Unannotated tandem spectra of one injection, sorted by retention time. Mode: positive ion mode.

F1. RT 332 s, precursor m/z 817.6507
mz = [817.644,800.518,744.454,730.534,688.392,632.327,582.351,470.227,219.174,184.073,179.107]
intensity = [0.085,0.221,0.044,1.000,0.060,0.036,0.039,0.064,0.239,0.104,0.111]

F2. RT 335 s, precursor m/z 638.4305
mz = [638.431,621.309,565.244,509.183,453.121,335.179,88.114]
intensity = [1.000,0.512,0.076,0.095,0.024,0.021,0.287]

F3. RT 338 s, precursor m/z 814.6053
mz = [814.600,756.551,184.074]
intensity = [0.252,1.000,0.115]

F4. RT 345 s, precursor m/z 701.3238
mz = [684.482,550.396,549.383,184.074]
intensity = [0.059,0.035,0.071,1.000]

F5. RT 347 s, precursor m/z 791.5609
mz = [783.566,782.567,732.462,704.574,703.573,608.470,185.076,184.073]
intensity = [0.143,0.150,0.073,1.000,0.129,0.065,0.040,0.266]

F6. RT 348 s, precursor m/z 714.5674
mz = [704.574,703.571,667.484,666.478,573.485,542.489,184.074]
intensity = [0.154,1.000,0.068,0.330,0.172,0.174,0.381]

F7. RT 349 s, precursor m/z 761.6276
mz = [761.620,703.572,184.073]
intensity = [0.236,1.000,0.243]

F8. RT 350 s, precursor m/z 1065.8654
mz = [804.559,783.567,782.566,767.512,726.529,725.549,704.596,704.568,704.546,703.572,666.487,666.465,542.498,184.073]
intensity = [0.033,0.089,0.401,0.096,0.055,0.815,0.046,0.054,0.054,1.000,0.064,0.052,0.040,0.196]

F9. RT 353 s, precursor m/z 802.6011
mz = [785.525,744.550,743.458,619.468,220.178,219.174,184.073]
intensity = [0.145,1.000,0.170,0.154,0.247,0.603,0.143]

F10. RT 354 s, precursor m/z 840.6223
mz = [782.567,184.073]
intensity = [1.000,0.123]

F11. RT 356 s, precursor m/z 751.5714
mz = [751.567,749.171,692.494,568.503,528.513]
intensity = [1.000,0.016,0.363,0.203,0.012]

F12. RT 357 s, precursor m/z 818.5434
mz = [801.500,760.564,759.479,758.473,731.600,731.571,730.579,717.588,635.491,634.482,584.509,478.289,337.269,185.078,184.073]
intensity = [0.109,0.079,0.319,0.057,0.096,0.051,0.046,0.059,0.212,0.050,0.066,0.073,0.064,0.046,1.000]

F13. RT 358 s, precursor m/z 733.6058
mz = [731.216,185.076,184.073,125.000,86.099]
intensity = [0.098,0.486,1.000,0.081,0.033]

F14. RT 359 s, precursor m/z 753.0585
mz = [695.457,694.534,694.500,693.498,692.502,692.481,571.458,570.514,570.493,569.525,569.497,568.503,549.480,527.329,526.319,419.965,185.077,184.072,146.984]
intensity = [0.131,0.094,0.321,0.556,0.174,0.094,0.125,0.192,0.059,0.129,0.275,0.271,0.044,0.047,0.036,0.058,0.100,1.000,0.061]

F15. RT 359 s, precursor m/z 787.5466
mz = [729.590,728.480,728.453,727.563,668.502,668.477,659.456,604.482,185.073,184.074]
intensity = [1.000,0.093,0.062,0.322,0.049,0.033,0.049,0.057,0.031,0.453]

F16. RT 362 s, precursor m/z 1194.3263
mz = [1194.321,830.549,829.593,829.550,828.549,812.569,810.584,808.579,808.562,807.578,807.553,806.610,806.565,804.538,782.548,776.560,770.560,769.468,755.537,754.558,754.525,752.566,751.565,742.583,741.556,728.540,727.550,646.492,645.485,627.529,627.500,184.076]
intensity = [1.000,0.025,0.042,0.109,0.733,0.033,0.033,0.039,0.065,0.051,0.058,0.039,0.244,0.037,0.030,0.023,0.051,0.086,0.027,0.061,0.194,0.067,0.036,0.053,0.062,0.037,0.044,0.029,0.047,0.048,0.035,0.030]

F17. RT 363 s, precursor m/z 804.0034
mz = [784.572,783.568,782.565,780.553,758.566,745.473,621.483,599.496,414.273,413.265,185.075,184.073]
intensity = [0.511,1.000,0.873,0.036,0.039,0.468,0.396,0.047,0.037,0.058,0.072,0.625]

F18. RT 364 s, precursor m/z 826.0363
mz = [826.040,823.396,809.554,808.582,807.586,807.563,806.570,786.449,697.916,624.501,623.496,551.329,550.319,479.332,478.327,184.073]
intensity = [1.000,0.023,0.016,0.046,0.026,0.051,0.062,0.019,0.034,0.013,0.032,0.032,0.085,0.036,0.071,0.416]

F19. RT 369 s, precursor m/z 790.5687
mz = [790.567,782.566,649.512,184.073]
intensity = [1.000,0.524,0.030,0.199]

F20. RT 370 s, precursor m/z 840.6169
mz = [840.612,782.563,184.073]
intensity = [0.215,1.000,0.115]

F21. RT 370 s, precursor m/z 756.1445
mz = [753.591,575.497,573.518,567.525,186.073,185.074,184.073]
intensity = [0.070,0.031,0.115,0.091,0.048,0.129,1.000]

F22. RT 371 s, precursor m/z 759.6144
mz = [757.148,497.341,496.337,185.074,184.961,184.856,184.072,125.000,86.098]
intensity = [0.192,0.045,0.032,0.453,0.050,0.055,1.000,0.111,0.046]

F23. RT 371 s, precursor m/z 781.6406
mz = [759.569,758.570,722.479,721.469,621.481,598.485,597.485,576.508,575.509,184.073,146.982]
intensity = [0.065,0.302,0.911,0.135,0.052,0.697,0.155,0.132,0.040,1.000,0.090]

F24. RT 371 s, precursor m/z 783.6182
mz = [781.063,185.076,184.073,125.000]
intensity = [0.104,0.416,1.000,0.069]

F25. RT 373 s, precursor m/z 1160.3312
mz = [1160.332,805.543,804.547,783.565,782.556,781.551,780.545,759.593,759.555,758.564,754.593,721.472,720.564,597.489,184.074]
intensity = [0.907,0.063,0.412,0.047,0.352,0.458,1.000,0.039,0.082,0.546,0.043,0.080,0.030,0.080,0.082]

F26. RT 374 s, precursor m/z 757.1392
mz = [755.585,733.556,576.506,186.075,185.077,184.074]
intensity = [0.048,0.034,0.070,0.047,0.154,1.000]

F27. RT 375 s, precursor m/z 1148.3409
mz = [1148.334,810.586,809.573,808.569,786.607,785.594,785.565,784.583,781.544,780.541,768.573,768.558,759.572,758.567,753.583,747.574,747.493,746.564,732.573,731.581,730.575,730.548,721.510,719.604,703.568,693.588,693.552,692.558,184.073]
intensity = [0.668,0.147,0.062,0.107,0.079,0.171,0.088,0.500,0.061,0.586,0.043,0.043,0.172,1.000,0.034,0.116,0.043,0.278,0.085,0.152,0.042,0.051,0.059,0.034,0.050,0.033,0.111,0.189,0.161]

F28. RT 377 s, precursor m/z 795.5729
mz = [795.574,785.588,784.582,747.488,623.497,184.073]
intensity = [0.387,0.157,1.000,0.150,0.114,0.209]

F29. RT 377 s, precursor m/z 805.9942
mz = [786.586,785.584,784.580,747.493,623.499,601.518,185.076,184.073,146.982]
intensity = [0.462,1.000,0.570,0.803,0.614,0.127,0.037,0.544,0.044]

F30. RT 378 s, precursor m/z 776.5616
mz = [769.574,769.544,768.547,758.585,747.576,747.499,747.474,746.566,719.448,718.575,709.485,709.463,624.509,623.497,601.502,591.529,585.478,563.493,438.309,185.075,184.073]
intensity = [0.049,0.070,1.000,0.050,0.108,0.124,0.034,0.836,0.037,0.189,0.083,0.043,0.031,0.086,0.031,0.112,0.061,0.031,0.060,0.059,0.590]

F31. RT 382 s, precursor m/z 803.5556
mz = [803.554,801.474,796.595,786.610,786.560,785.599,785.569,784.583,784.546,782.575,763.473,716.542,690.287,675.433,601.521,575.505,529.343,528.343,504.333,503.311,502.324,479.325,478.326,219.176,185.077,184.073]
intensity = [1.000,0.008,0.008,0.006,0.008,0.013,0.007,0.042,0.007,0.010,0.008,0.017,0.008,0.031,0.045,0.005,0.010,0.076,0.014,0.006,0.016,0.006,0.065,0.007,0.010,0.054]

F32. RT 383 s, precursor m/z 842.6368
mz = [842.631,784.580,184.074]
intensity = [0.249,1.000,0.113]

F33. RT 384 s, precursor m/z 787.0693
mz = [784.583,772.583,767.568,766.572,186.078,185.076,184.073,125.000]
intensity = [0.271,0.239,0.031,0.033,0.136,0.290,1.000,0.036]

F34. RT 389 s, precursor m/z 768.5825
mz = [768.584,751.546,579.531,184.072]
intensity = [1.000,0.083,0.964,0.258]

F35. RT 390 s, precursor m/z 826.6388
mz = [826.633,768.588,184.073]
intensity = [0.256,1.000,0.120]

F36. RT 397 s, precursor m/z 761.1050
mz = [185.076,184.073,125.001,86.098]
intensity = [0.090,1.000,0.074,0.034]

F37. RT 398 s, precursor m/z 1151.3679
mz = [1151.360,783.568,782.565,761.584,760.581,723.489,184.073]
intensity = [0.307,0.110,1.000,0.172,0.904,0.073,0.066]

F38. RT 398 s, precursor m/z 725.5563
mz = [707.517,584.511,583.508,485.284,484.281,365.265,364.261,362.277,361.274,280.272,279.269,270.230,269.227,267.289,266.284,203.179]
intensity = [0.093,0.567,0.039,0.104,0.071,0.467,0.596,1.000,0.550,0.037,0.045,0.031,0.033,0.032,0.045,0.052]

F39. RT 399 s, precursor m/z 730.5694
mz = [589.518,184.073]
intensity = [1.000,0.229]

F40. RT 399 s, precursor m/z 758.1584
mz = [185.076,184.073]
intensity = [0.097,1.000]

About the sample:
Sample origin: Homo sapiens
Sample: material: plasma; method: reversed-phase LC-MS, positive mode, QTOF; clinical group: scleroderma with PAH; treatment: rest
Title: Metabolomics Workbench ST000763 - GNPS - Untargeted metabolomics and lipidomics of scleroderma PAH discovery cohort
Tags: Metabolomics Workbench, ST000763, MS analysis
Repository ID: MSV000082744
